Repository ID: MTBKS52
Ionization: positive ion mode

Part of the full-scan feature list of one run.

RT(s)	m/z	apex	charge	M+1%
44	110.001	7.9e2	-	-
44	140.965	2.0e2	-	-
44	224.994	1.6e2	-	-
44	151.036	1.3e2	1	20
44	130.042	9.4e1	-	-
44	299.907	7.6e1	-	-
44	412.923	7.2e1	-	-
44	214.919	7.2e1	-	-
44	123.044	6.7e1	-	-
44	231.928	6.6e1	-	-
44	147.059	5.0e1	-	-
44	112.971	5.9e1	-	-
44	147.054	5.8e1	-	-
44	273.974	5.4e1	-	-
46	320.868	8.3e2	-	-
46	322.869	3.7e2	-	-
47	442.802	8.4e1	-	-
47	274.879	8.2e1	-	-
47	634.649	3.0e2	-	-
47	464.731	2.9e2	-	-
47	382.769	2.1e2	-	-
47	296.810	2.1e2	-	-
47	806.530	1.6e2	-	-
47	1058.418	1.3e2	-	-
47	291.858	1.3e2	-	-
47	976.453	7.6e1	-	-
47	1386.307	5.7e1	-	-
47	1089.455	5.3e1	-	-
48	290.847	2.9e3	-	-
48	206.882	1.7e3	-	-
48	542.731	1.1e3	-	-
48	292.849	1.0e3	-	-
48	122.924	9.7e2	-	-
48	458.770	8.8e2	-	-
48	544.729	5.9e2	-	-
48	208.888	5.5e2	-	-
48	460.771	4.2e2	-	-
48	124.926	2.0e2	-	-
48	964.521	1.4e2	-	-
48	214.846	1.3e2	-	-
48	294.851	1.3e2	-	-
48	628.689	1.1e2	-	-
48	870.549	1.1e2	-	-
49	112.898	5.4e2	-	-
49	114.896	2.5e2	-	-
49	208.975	7.4e2	-	-
50	175.122	1.9e2	-	-
50	171.020	1.6e2	-	-
50	222.032	9.5e1	-	-
50	185.035	4.2e2	-	-
50	348.780	6.5e1	-	-
50	105.113	5.8e1	-	-
51	305.140	5.3e1	-	-
51	130.048	5.0e2	-	-
51	186.023	1.5e2	-	-
51	174.895	1.2e2	-	-
51	310.825	7.8e1	-	-
52	148.059	5.6e2	-	-
52	147.078	3.9e2	-	-
52	102.057	1.4e2	-	-
52	104.071	1.3e2	-	-
53	219.031	9.8e1	-	-
54	455.118	3.6e2	-	-
54	138.057	1.9e2	-	-
55	265.022	8.7e1	-	-
55	116.070	4.4e2	-	-
56	543.130	1.1e3	1	22
56	325.115	7.9e2	1	14
56	348.072	7.6e2	-	-
56	490.180	3.9e2	-	-
56	127.040	3.5e2	-	-
56	343.127	3.5e2	-	-
56	705.185	3.4e2	-	-
56	489.193	2.6e2	-	-
56	145.052	2.4e2	-	-
56	163.063	1.4e2	-	-
56	123.059	9.7e1	-	-
57	712.190	7.1e1	1	27
57	679.206	5.6e1	-	-
57	696.222	5.3e1	-	-
57	381.065	3.4e3	-	-
57	382.082	8.9e2	-	-
57	383.081	7.0e2	1	16
57	723.193	5.2e2	1	28
57	1065.310	2.3e2	1	37
57	1407.422	1.6e2	-	-
57	161.094	1.4e2	-	-
57	476.166	1.3e2	-	-
57	738.156	1.2e2	1	65
57	1750.039	8.4e1	2	116
57	1578.971	6.9e1	-	-
57	134.047	6.2e1	-	-
57	576.099	5.9e1	-	-
57	696.206	5.7e1	2	77
57	448.168	5.6e1	-	-
57	883.244	5.4e1	-	-
58	503.211	2.0e2	-	-
58	161.097	1.1e2	-	-
58	396.036	6.2e1	-	-
58	541.138	4.9e1	-	-
58	185.011	1.2e2	-	-
58	643.170	4.9e1	-	-
59	118.088	1.5e2	-	-
59	797.130	1.2e2	-	-
59	603.039	8.9e1	-	-
59	1139.249	7.9e1	1	42
59	1201.225	6.3e1	-	-
60	776.111	6.5e1	-	-
60	517.004	1.2e2	-	-
61	277.035	1.1e2	-	-
62	476.160	6.1e1	-	-
63	275.998	4.9e1	-	-
70	169.016	6.1e1	-	-
73	276.120	6.8e1	-	-
76	277.107	4.8e1	-	-
78	118.089	1.4e2	-	-
78	460.205	5.6e1	1	24
79	348.070	9.2e2	-	-
79	364.065	6.0e1	-	-
80	185.009	2.9e2	-	-
80	161.094	1.0e2	-	-
85	150.060	1.5e2	-	-
86	133.032	8.3e1	-	-
90	113.023	5.3e1	-	-
90	143.036	4.8e1	-	-
91	169.016	1.8e2	-	-
91	449.974	6.3e1	-	-
92	437.987	1.2e2	-	-
93	129.021	1.2e2	-	-
93	437.983	1.2e2	-	-
93	393.984	9.6e1	1	20
93	139.006	9.5e1	-	-
93	438.984	7.6e1	-	-
94	275.020	5.3e1	-	-
95	155.034	6.0e1	-	-
95	201.043	5.0e1	-	-
99	337.092	2.2e2	2	33
105	141.963	7.6e1	-	-
108	130.052	9.1e1	-	-
108	322.086	4.7e2	2	35
108	643.168	2.8e2	1	33
108	514.126	9.3e1	-	-
108	696.087	5.4e1	-	-
109	323.085	7.4e1	-	-
109	332.136	1.4e2	-	-
110	113.037	7.1e1	-	-
112	182.079	5.3e2	-	-
112	165.054	3.6e2	-	-
112	166.062	4.7e1	-	-
113	136.077	2.0e2	1	10
113	613.159	1.5e2	1	31
113	346.057	7.3e1	-	-
113	147.046	7.2e1	-	-
113	123.047	7.0e1	-	-
113	484.115	5.4e1	-	-
113	307.081	2.4e2	2	33
113	101.025	1.5e2	-	-
113	308.088	5.6e1	-	-
114	408.006	1.1e2	-	-
117	348.073	2.4e2	-	-
118	132.102	3.7e2	-	-
119	269.112	2.6e2	-	-
119	136.064	2.2e2	-	-
121	161.014	5.0e1	-	-
123	152.059	2.2e2	-	-
123	133.108	6.4e1	-	-
123	132.101	4.8e2	-	-
127	171.033	7.9e1	-	-
127	334.165	9.2e1	-	-
130	229.156	6.6e1	-	-
130	158.964	5.0e1	-	-
132	568.143	7.3e1	-	-
136	160.076	4.9e1	-	-
142	374.110	2.1e2	-	-
153	120.079	5.3e2	-	-
153	167.094	1.1e2	-	-
157	368.105	7.2e1	-	-
158	384.117	1.3e2	-	-
159	371.008	6.9e1	-	-
159	137.027	5.2e1	-	-
159	155.036	8.4e1	-	-
160	195.125	9.4e1	-	-
160	217.109	6.7e1	-	-
162	220.120	2.8e2	-	-
162	441.150	1.8e2	1	27
167	219.051	8.9e1	-	-
171	219.053	1.2e2	-	-
171	203.142	7.1e1	-	-
175	158.964	5.7e1	-	-
176	350.070	5.3e1	-	-
182	261.135	9.5e1	-	-
190	158.965	5.9e1	1	11
192	205.097	4.5e2	-	-
192	189.074	1.8e2	1	11
193	483.043	5.7e1	-	-
194	307.177	7.6e1	-	-
194	307.170	5.8e1	-	-
200	283.178	1.9e2	-	-
200	305.158	8.4e1	-	-
201	231.174	1.1e2	-	-
208	113.967	7.1e1	-	-
209	158.965	6.0e1	-	-
213	177.057	1.4e2	1	18
216	344.227	7.0e1	-	-
216	581.144	3.1e3	1	28
216	327.204	1.2e2	-	-
216	1161.283	5.9e1	-	-
217	158.964	7.1e1	-	-
222	611.157	1.5e2	1	35
223	581.148	8.7e2	1	29
227	608.103	9.0e1	1	52
227	634.060	7.1e1	-	-
227	680.063	6.3e1	-	-
228	582.151	2.5e3	1	27
228	580.144	2.1e2	-	-
228	613.139	1.6e2	1	32
228	563.138	1.4e2	-	-
228	1741.437	1.2e2	-	-
228	1215.204	1.1e2	-	-
228	597.144	6.2e1	-	-
228	1743.446	5.8e1	-	-
228	579.133	1.3e2	-	-
229	607.599	7.4e1	-	-
229	607.607	8.5e1	-	-
229	681.073	5.1e1	-	-
230	1742.448	7.1e1	-	-
230	388.262	8.1e1	-	-
230	371.231	5.3e1	-	-
230	603.129	5.1e1	-	-
232	245.189	8.3e1	-	-
233	565.148	3.2e3	1	30
233	177.059	4.8e1	-	-
234	233.086	1.1e2	-	-
234	551.139	8.2e1	-	-
234	463.179	6.0e1	-	-
235	611.150	5.2e3	-	-
235	612.163	1.7e3	1	27
235	610.150	1.3e2	-	-
235	664.073	1.2e2	-	-
235	449.109	1.1e2	-	-
235	209.155	9.9e1	-	-
235	665.076	9.8e1	-	-
235	643.146	9.2e1	-	-
236	1274.223	5.9e1	1	71
236	609.145	5.5e1	-	-
237	757.204	8.1e1	-	-
238	757.219	8.4e1	1	34
239	565.151	1.3e3	1	31
240	595.165	2.1e2	1	34
240	158.964	5.2e1	-	-
241	113.966	6.0e1	-	-
242	652.800	5.2e1	-	-
244	565.125	6.3e3	-	-
244	566.155	3.0e3	-	-
244	547.141	2.6e2	-	-
244	1129.291	1.9e2	1	69
244	1693.444	1.4e2	1	80
244	618.069	8.4e1	-	-
244	665.074	7.1e1	-	-
244	245.185	6.4e1	-	-
244	1182.211	1.4e2	1	83
244	592.111	8.0e1	2	73
244	619.067	6.7e1	1	32
244	591.605	6.1e1	-	-
244	565.706	4.8e1	-	-
245	618.059	7.5e1	-	-
245	567.159	6.8e2	1	21
245	339.073	1.8e2	-	-
245	1183.202	1.1e2	1	54
245	664.074	9.0e1	-	-
245	1747.344	4.7e1	-	-
247	1066.161	7.3e1	1	75
247	449.096	3.0e3	-	-
247	450.109	8.8e2	1	28
248	492.115	1.3e2	1	19
250	596.164	1.9e2	-	-
250	625.178	7.1e1	1	41
251	551.133	2.6e3	1	28
252	535.148	1.6e2	-	-
253	595.163	1.3e3	-	-
254	462.113	9.9e1	-	-
254	446.124	6.9e1	-	-
254	464.126	6.7e2	1	26
254	445.110	2.2e2	-	-
254	562.045	4.7e1	-	-
256	236.184	3.9e2	-	-
257	433.113	3.4e2	-	-
257	648.074	2.4e2	-	-
257	1242.233	1.7e2	1	94
257	1837.398	5.0e1	-	-
257	596.168	3.5e3	1	25
257	649.085	1.7e2	1	36
257	434.124	8.3e1	-	-
257	617.147	7.4e1	-	-
260	480.225	1.6e2	1	33
260	113.966	6.5e1	-	-
261	579.170	1.5e2	1	38
261	141.961	1.1e2	-	-
261	158.964	6.5e1	-	-
262	239.133	5.1e1	-	-
263	327.160	8.2e1	-	-
263	179.072	7.3e1	-	-
263	757.194	5.0e2	1	36
264	492.116	6.5e1	-	-
265	626.177	2.4e3	1	25
265	787.205	7.8e2	1	42
265	678.086	1.6e2	-	-
265	463.122	1.1e2	-	-
265	1303.248	6.5e1	-	-
265	679.096	1.2e2	-	-
265	463.130	9.7e1	-	-
265	482.239	8.1e1	-	-
265	680.089	4.7e1	-	-
267	634.067	8.4e1	-	-
267	517.131	8.3e1	-	-
267	635.060	5.0e1	-	-
267	535.136	3.9e3	1	41
267	480.218	1.2e2	-	-
268	581.147	1.3e2	-	-
268	158.966	6.0e1	-	-
271	579.173	8.2e1	-	-
272	565.152	1.0e3	1	28
272	332.202	2.0e2	-	-
273	435.116	7.9e1	1	15
273	433.109	1.3e3	-	-
273	434.119	3.2e2	-	-
274	609.181	2.1e2	-	-
274	346.215	1.4e2	-	-
275	654.149	7.9e1	-	-
275	483.140	5.4e1	-	-
279	538.224	5.8e1	-	-
279	503.191	3.3e2	1	34
279	311.129	9.1e1	-	-
279	341.142	7.9e1	-	-
279	323.129	7.0e1	-	-
280	609.169	5.0e1	1	35
282	447.115	3.2e3	-	-
282	448.131	9.9e2	-	-
282	429.117	4.9e2	1	23
282	946.157	8.6e1	-	-
283	463.119	1.3e3	1	25
284	669.163	4.4e2	1	35
286	479.121	5.1e1	-	-
287	577.157	5.3e1	-	-
291	801.216	1.3e3	1	44
291	975.247	1.3e2	-	-
291	1007.178	6.7e1	1	61
291	477.125	3.7e3	-	-
291	478.136	1.2e3	1	25
291	741.199	9.4e2	1	41
291	459.128	3.7e2	-	-
291	460.124	9.8e1	-	-
291	969.264	7.8e1	-	-
291	499.126	5.6e1	-	-
292	493.133	8.4e2	1	30
292	331.080	7.2e2	1	19
292	576.048	5.0e1	-	-
292	565.155	4.5e2	1	28
293	771.210	4.3e3	1	33
293	825.132	7.9e1	-	-
294	655.184	1.6e2	-	-
295	360.226	1.4e2	1	27
296	301.074	9.7e1	-	-
296	463.125	7.0e1	-	-
296	515.156	8.4e1	-	-
297	113.967	7.1e1	-	-
297	567.167	8.3e1	-	-
298	158.964	8.2e1	-	-
299	182.192	9.0e1	-	-
300	595.164	2.9e2	1	30
300	671.189	5.6e1	-	-
301	360.230	7.7e1	-	-
302	639.185	1.2e2	-	-
305	509.126	1.2e2	-	-
305	577.154	2.8e2	1	29
305	347.076	9.9e1	-	-
306	442.230	6.5e1	-	-
306	653.168	6.0e1	-	-
307	741.198	1.3e2	1	48
307	569.180	6.7e1	-	-
309	771.208	1.5e2	1	47
310	639.189	9.6e1	-	-
311	639.196	9.4e1	-	-
314	158.964	7.5e1	-	-
314	741.190	4.7e1	1	34
315	875.221	1.3e2	1	52
317	592.061	7.1e1	-	-
317	985.255	8.4e2	1	49
317	1038.169	1.2e2	-	-
317	331.086	7.3e1	-	-
318	493.124	3.8e3	1	33
318	492.126	6.6e1	-	-
319	463.123	7.2e2	1	25
324	845.213	4.7e1	-	-
327	113.967	7.3e1	-	-
329	741.199	2.7e2	1	43
331	493.135	2.6e2	1	30
331	515.154	1.4e2	-	-
331	754.255	5.9e1	-	-
332	689.202	4.4e2	1	36
